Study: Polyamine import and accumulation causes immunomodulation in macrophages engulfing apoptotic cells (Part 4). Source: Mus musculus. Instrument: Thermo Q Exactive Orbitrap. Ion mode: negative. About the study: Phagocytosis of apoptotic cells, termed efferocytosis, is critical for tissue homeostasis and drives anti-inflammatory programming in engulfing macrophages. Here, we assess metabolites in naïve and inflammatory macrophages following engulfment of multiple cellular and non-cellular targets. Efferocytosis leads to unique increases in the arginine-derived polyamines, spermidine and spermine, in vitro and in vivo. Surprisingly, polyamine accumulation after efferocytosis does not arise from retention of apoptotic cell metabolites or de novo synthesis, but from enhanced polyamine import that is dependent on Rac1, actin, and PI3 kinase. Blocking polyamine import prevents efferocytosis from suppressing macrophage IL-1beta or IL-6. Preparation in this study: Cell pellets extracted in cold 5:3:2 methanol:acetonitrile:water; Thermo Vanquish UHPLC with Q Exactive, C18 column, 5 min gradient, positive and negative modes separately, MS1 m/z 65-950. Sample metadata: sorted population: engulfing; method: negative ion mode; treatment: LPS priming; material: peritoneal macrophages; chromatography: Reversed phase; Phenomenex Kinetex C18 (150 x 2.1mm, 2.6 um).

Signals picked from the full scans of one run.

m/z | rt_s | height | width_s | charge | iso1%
643.959 | 46 | 2.7e4 | 7 | - | -
631.000 | 46 | 2.3e4 | 8 | - | -
372.988 | 46 | 2.1e4 | 3 | - | -
903.005 | 46 | 6.6e4 | 9 | - | -
860.957 | 46 | 4.7e4 | 13 | - | -
672.001 | 46 | 3.9e4 | 9 | - | -
904.964 | 46 | 3.8e4 | 11 | - | -
731.990 | 46 | 3.5e4 | 5 | - | -
780.988 | 46 | 3.4e4 | 9 | - | -
711.972 | 46 | 3.2e4 | 3 | - | -
726.940 | 46 | 3.2e4 | 12 | - | -
360.999 | 46 | 2.8e4 | 10 | - | -
609.966 | 46 | 2.5e4 | 2 | - | -
277.995 | 47 | 9.3e4 | 15 | - | -
684.962 | 47 | 3.7e4 | 11 | - | -
808.945 | 47 | 3.3e4 | 11 | - | -
587.962 | 47 | 3.1e4 | 10 | - | -
772.994 | 47 | 3.0e4 | 3 | - | -
908.964 | 47 | 1.9e4 | 3 | - | -
739.985 | 47 | 3.5e4 | 7 | - | -
829.979 | 47 | 2.3e4 | 3 | - | -
621.954 | 47 | 2.0e4 | 3 | - | -
684.483 | 47 | 2.5e4 | 2 | - | -
579.004 | 47 | 1.8e4 | 5 | - | -
781.967 | 47 | 1.7e4 | 5 | - | -
970.992 | 48 | 5.1e4 | 12 | - | -
705.994 | 48 | 3.9e4 | 8 | - | -
132.922 | 48 | 2.6e4 | 8 | - | -
100.999 | 48 | 1.7e4 | 1 | - | -
223.031 | 48 | 3.0e4 | 4 | - | -
679.009 | 48 | 2.9e4 | 5 | - | -
345.982 | 48 | 2.8e4 | 14 | - | -
802.013 | 48 | 2.1e4 | 2 | - | -
703.027 | 48 | 2.0e4 | 7 | - | -
429.014 | 48 | 2.0e4 | 6 | - | -
229.018 | 48 | 1.8e4 | 6 | - | -
807.988 | 48 | 1.8e4 | 2 | - | -
754.004 | 48 | 3.8e4 | 5 | - | -
713.002 | 48 | 3.8e4 | 9 | - | -
821.992 | 48 | 3.6e4 | 8 | - | -
